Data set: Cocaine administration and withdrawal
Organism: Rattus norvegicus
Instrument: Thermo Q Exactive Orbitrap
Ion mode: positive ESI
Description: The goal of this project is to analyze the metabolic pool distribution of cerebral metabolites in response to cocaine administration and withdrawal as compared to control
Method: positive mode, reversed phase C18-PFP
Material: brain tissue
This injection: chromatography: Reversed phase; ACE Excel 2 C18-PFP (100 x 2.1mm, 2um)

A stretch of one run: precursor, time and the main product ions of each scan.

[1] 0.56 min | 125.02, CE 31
69.21 Th / 3
79.16 Th / 5
81.20 Th / 20
82.10 Th / 11
84.46 Th / 23
85.08 Th / 79
91.15 Th / 6
92.97 Th / 4
94.20 Th / 5
95.08 Th / 10
96.20 Th / 10
97.12 Th / 37
97.95 Th / 5
102.96 Th / 2
106.27 Th / 17
107.21 Th / 17
107.83 Th / 3
109.07 Th / 4
115.11 Th / 100
116.22 Th / 10
118.60 Th / 2
125.21 Th / 3

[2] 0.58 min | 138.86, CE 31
69.18 Th / 2
82.70 Th / 5
83.33 Th / 8
93.13 Th / 10
95.19 Th / 14
96.13 Th / 3
97.12 Th / 6
109.07 Th / 8
110.04 Th / 8
111.07 Th / 13
121.13 Th / 100
122.14 Th / 4
129.79 Th / 8

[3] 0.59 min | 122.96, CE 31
57.24 Th / 23
58.08 Th / 2
67.28 Th / 6
77.08 Th / 4
79.02 Th / 35
81.18 Th / 100
82.15 Th / 3
88.30 Th / 3
94.06 Th / 15
95.12 Th / 52
99.67 Th / 5
103.39 Th / 6
104.15 Th / 8
105.20 Th / 22
106.22 Th / 5
123.18 Th / 30

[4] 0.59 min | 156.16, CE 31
95.15 Th / 2
110.11 Th / 100
111.08 Th / 3

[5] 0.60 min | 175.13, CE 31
60.20 Th / 53
70.19 Th / 5
112.09 Th / 5
114.09 Th / 4
115.35 Th / 3
116.15 Th / 52
130.17 Th / 42
140.04 Th / 2
157.15 Th / 80
158.11 Th / 100

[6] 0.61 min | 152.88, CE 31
81.36 Th / 18
85.05 Th / 51
93.21 Th / 17
95.27 Th / 44
98.11 Th / 12
99.05 Th / 26
107.11 Th / 99
108.13 Th / 43
109.00 Th / 51
120.87 Th / 86
122.98 Th / 25
124.31 Th / 59
125.12 Th / 31
126.30 Th / 18
132.09 Th / 28
134.18 Th / 90
135.23 Th / 77
136.20 Th / 100
143.58 Th / 29
153.23 Th / 74

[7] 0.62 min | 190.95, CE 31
123.03 Th / 100

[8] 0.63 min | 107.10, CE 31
74.20 Th / 6
74.82 Th / 6
79.47 Th / 7
88.30 Th / 8
89.25 Th / 5
107.03 Th / 100

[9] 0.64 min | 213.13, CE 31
195.07 Th / 14
196.02 Th / 100

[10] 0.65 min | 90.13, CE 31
72.10 Th / 100

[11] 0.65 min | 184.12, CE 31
60.20 Th / 13
71.19 Th / 2
86.13 Th / 100
87.20 Th / 4
125.03 Th / 28
166.13 Th / 4

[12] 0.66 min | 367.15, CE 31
104.15 Th / 88
184.06 Th / 100
198.14 Th / 19

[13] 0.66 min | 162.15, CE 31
60.13 Th / 91
61.15 Th / 5
85.14 Th / 6
102.22 Th / 35
103.06 Th / 100
104.11 Th / 4

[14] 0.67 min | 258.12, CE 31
104.14 Th / 100

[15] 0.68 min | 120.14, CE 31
74.12 Th / 92
102.05 Th / 100

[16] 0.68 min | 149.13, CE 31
102.07 Th / 22
130.05 Th / 100
131.07 Th / 13

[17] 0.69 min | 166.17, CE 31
56.11 Th / 5
74.09 Th / 33
75.10 Th / 100
102.08 Th / 4
120.03 Th / 3
131.07 Th / 7
147.90 Th / 7
149.01 Th / 68

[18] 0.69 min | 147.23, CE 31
102.15 Th / 16
130.04 Th / 100

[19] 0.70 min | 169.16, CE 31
56.18 Th / 6
72.23 Th / 4
74.08 Th / 41
75.12 Th / 3
77.11 Th / 17
78.09 Th / 100
102.15 Th / 3
123.04 Th / 3
134.08 Th / 5
141.22 Th / 2
150.09 Th / 2
151.10 Th / 24
152.04 Th / 74
153.12 Th / 2

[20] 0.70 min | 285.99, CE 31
267.99 Th / 100

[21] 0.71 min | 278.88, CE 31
204.82 Th / 3
243.05 Th / 14
260.95 Th / 100

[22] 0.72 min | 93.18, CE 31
57.12 Th / 8
75.18 Th / 100

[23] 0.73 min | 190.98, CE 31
75.08 Th / 5
93.08 Th / 100
99.00 Th / 7

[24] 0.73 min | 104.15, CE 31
58.13 Th / 39
86.11 Th / 100

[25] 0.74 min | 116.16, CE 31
70.09 Th / 100

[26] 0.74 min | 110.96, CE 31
69.17 Th / 100
80.91 Th / 16
82.16 Th / 27

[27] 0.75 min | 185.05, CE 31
75.04 Th / 5
86.23 Th / 6
93.04 Th / 100
110.12 Th / 4
139.16 Th / 3
167.10 Th / 7

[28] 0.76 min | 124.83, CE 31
57.22 Th / 8
58.32 Th / 4
68.15 Th / 21
68.99 Th / 8
72.18 Th / 3
77.84 Th / 3
79.37 Th / 9
80.03 Th / 10
81.25 Th / 37
82.20 Th / 29
83.12 Th / 13
84.18 Th / 2
87.99 Th / 3
96.06 Th / 26
97.04 Th / 100
98.08 Th / 11
106.14 Th / 47
107.12 Th / 68
107.96 Th / 5
109.13 Th / 10
125.00 Th / 2

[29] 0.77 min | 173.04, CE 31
99.05 Th / 100
155.03 Th / 2

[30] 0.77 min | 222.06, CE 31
204.04 Th / 100

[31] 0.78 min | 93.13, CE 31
57.12 Th / 6
75.17 Th / 100

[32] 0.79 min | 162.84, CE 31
60.17 Th / 3
89.17 Th / 12
101.04 Th / 3
102.07 Th / 3
103.15 Th / 3
107.07 Th / 44
116.08 Th / 31
117.14 Th / 11
121.16 Th / 4
127.11 Th / 4
135.16 Th / 3
144.05 Th / 100
145.12 Th / 23
147.14 Th / 3

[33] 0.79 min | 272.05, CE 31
93.11 Th / 6
254.91 Th / 100

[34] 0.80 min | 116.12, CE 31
70.11 Th / 100

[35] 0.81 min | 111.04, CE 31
55.19 Th / 8
57.22 Th / 4
67.46 Th / 11
68.32 Th / 26
69.14 Th / 39
81.13 Th / 6
82.02 Th / 12
83.10 Th / 92
84.09 Th / 9
93.13 Th / 100
94.15 Th / 4
95.12 Th / 2
111.26 Th / 4

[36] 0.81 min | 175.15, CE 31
70.17 Th / 2
112.05 Th / 100
115.09 Th / 2
116.08 Th / 3
129.00 Th / 75
157.07 Th / 26
158.11 Th / 3

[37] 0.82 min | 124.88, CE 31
67.47 Th / 6
68.19 Th / 14
69.15 Th / 22
79.18 Th / 8
80.20 Th / 7
81.19 Th / 20
82.15 Th / 18
83.18 Th / 5
84.09 Th / 4
95.04 Th / 11
96.13 Th / 32
97.19 Th / 43
98.11 Th / 5
106.22 Th / 42
107.10 Th / 100
108.05 Th / 7
125.08 Th / 5

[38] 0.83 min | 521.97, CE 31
324.87 Th / 60
342.71 Th / 5
485.10 Th / 3
485.92 Th / 11
486.74 Th / 100
504.63 Th / 13

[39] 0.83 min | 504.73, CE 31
162.82 Th / 2
258.02 Th / 2
280.81 Th / 3
288.39 Th / 2
289.03 Th / 6
324.82 Th / 100
375.45 Th / 2
384.79 Th / 5
390.00 Th / 3
391.04 Th / 4
406.08 Th / 12
450.47 Th / 7
486.65 Th / 56
487.62 Th / 6
489.26 Th / 2

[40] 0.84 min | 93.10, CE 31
57.10 Th / 7
75.17 Th / 100

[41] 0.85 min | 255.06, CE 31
123.21 Th / 100

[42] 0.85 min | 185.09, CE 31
60.23 Th / 15
75.09 Th / 6
86.12 Th / 76
93.03 Th / 49
94.10 Th / 30
110.18 Th / 50
125.12 Th / 31
126.14 Th / 12
127.10 Th / 6
129.10 Th / 9
138.23 Th / 19
139.16 Th / 29
140.21 Th / 20
142.05 Th / 7
149.07 Th / 10
153.58 Th / 9
156.04 Th / 11
157.20 Th / 41
166.07 Th / 50
167.06 Th / 100
168.08 Th / 29
176.41 Th / 8

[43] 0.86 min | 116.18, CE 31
70.10 Th / 100

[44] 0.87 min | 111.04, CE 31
54.38 Th / 4
67.10 Th / 10
68.22 Th / 19
69.21 Th / 37
81.37 Th / 5
82.17 Th / 13
83.17 Th / 100
83.98 Th / 9
93.12 Th / 63
94.21 Th / 3
97.03 Th / 3
111.15 Th / 10

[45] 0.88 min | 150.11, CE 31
73.16 Th / 2
75.01 Th / 1
81.16 Th / 2
90.26 Th / 1
92.93 Th / 2
94.24 Th / 3
102.30 Th / 1
103.19 Th / 14
104.04 Th / 8
105.97 Th / 4
107.33 Th / 7
108.22 Th / 4
109.15 Th / 3
118.25 Th / 1
121.06 Th / 7
122.29 Th / 13
123.13 Th / 15
128.08 Th / 2
131.09 Th / 33
132.04 Th / 56
133.15 Th / 33
150.05 Th / 100

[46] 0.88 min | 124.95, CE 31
68.16 Th / 11
69.14 Th / 25
79.29 Th / 11
80.08 Th / 3
81.16 Th / 33
82.18 Th / 18
83.14 Th / 13
86.99 Th / 3
93.20 Th / 3
95.22 Th / 4
96.15 Th / 21
97.13 Th / 100
98.13 Th / 4
106.08 Th / 30
107.13 Th / 95
108.14 Th / 11

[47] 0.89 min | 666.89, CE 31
230.49 Th / 4
324.90 Th / 56
413.95 Th / 3
445.50 Th / 10
480.18 Th / 9
486.46 Th / 7
487.06 Th / 18
514.00 Th / 16
515.00 Th / 5
532.14 Th / 4
533.10 Th / 35
535.49 Th / 11
568.30 Th / 7
585.21 Th / 12
605.85 Th / 11
617.30 Th / 17
636.56 Th / 15
637.40 Th / 5
648.68 Th / 100
649.51 Th / 7

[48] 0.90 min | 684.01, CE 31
269.18 Th / 4
324.91 Th / 45
341.08 Th / 18
355.38 Th / 5
382.42 Th / 4
401.00 Th / 15
429.14 Th / 42
439.86 Th / 9
450.47 Th / 3
485.75 Th / 4
486.61 Th / 100
504.80 Th / 18
511.39 Th / 8
613.13 Th / 14
639.44 Th / 6
647.87 Th / 14
648.86 Th / 36
666.78 Th / 38

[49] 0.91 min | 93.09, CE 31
57.13 Th / 9
75.09 Th / 100

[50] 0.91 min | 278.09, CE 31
260.12 Th / 100

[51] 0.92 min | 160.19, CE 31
60.12 Th / 68
83.01 Th / 6
101.05 Th / 100
102.14 Th / 4

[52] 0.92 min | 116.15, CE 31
70.08 Th / 100
97.02 Th / 4

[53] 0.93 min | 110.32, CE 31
82.13 Th / 4
83.14 Th / 4
93.00 Th / 100

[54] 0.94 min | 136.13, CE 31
73.20 Th / 3
76.20 Th / 2
79.10 Th / 9
89.13 Th / 54
90.11 Th / 6
91.14 Th / 4
92.15 Th / 3
93.19 Th / 25
94.09 Th / 4
95.13 Th / 1
99.05 Th / 4
107.20 Th / 60
108.23 Th / 17
109.21 Th / 9
113.86 Th / 1
117.15 Th / 13
117.98 Th / 22
119.15 Th / 26
136.03 Th / 100

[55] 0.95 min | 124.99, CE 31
55.15 Th / 2
57.07 Th / 4
67.12 Th / 2
68.25 Th / 16
69.20 Th / 12
79.26 Th / 7
80.22 Th / 3
81.17 Th / 13
82.19 Th / 17
83.17 Th / 7
84.21 Th / 3
94.13 Th / 3
95.13 Th / 4
96.27 Th / 15
97.10 Th / 37
98.13 Th / 5
106.10 Th / 16
107.10 Th / 100
108.08 Th / 13
124.99 Th / 7

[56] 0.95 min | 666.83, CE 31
210.06 Th / 17
548.47 Th / 100
561.15 Th / 32
562.55 Th / 70

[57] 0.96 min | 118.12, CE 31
72.12 Th / 100

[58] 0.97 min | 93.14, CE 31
57.06 Th / 4
75.14 Th / 100

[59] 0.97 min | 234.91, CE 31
72.21 Th / 2
118.06 Th / 100
217.20 Th / 5

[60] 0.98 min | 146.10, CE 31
60.11 Th / 14
85.11 Th / 3
86.08 Th / 29
87.16 Th / 92
88.18 Th / 4
104.09 Th / 77
105.19 Th / 3
111.14 Th / 3
127.09 Th / 7
128.12 Th / 100
129.05 Th / 52
130.07 Th / 2

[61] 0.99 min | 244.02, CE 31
112.21 Th / 100

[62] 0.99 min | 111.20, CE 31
55.28 Th / 10
69.19 Th / 5
82.36 Th / 11
83.08 Th / 15
84.22 Th / 100
93.33 Th / 19
94.12 Th / 26
103.15 Th / 4

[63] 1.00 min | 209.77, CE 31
112.23 Th / 5
135.13 Th / 7
139.13 Th / 35
140.12 Th / 4
146.18 Th / 5
147.11 Th / 4
149.25 Th / 6
163.05 Th / 100
164.09 Th / 81
165.16 Th / 6
166.20 Th / 8
167.17 Th / 32
168.12 Th / 4
173.07 Th / 67
179.24 Th / 9
181.26 Th / 12
182.16 Th / 4
191.11 Th / 27
192.17 Th / 26
193.10 Th / 7
194.21 Th / 8
200.56 Th / 19
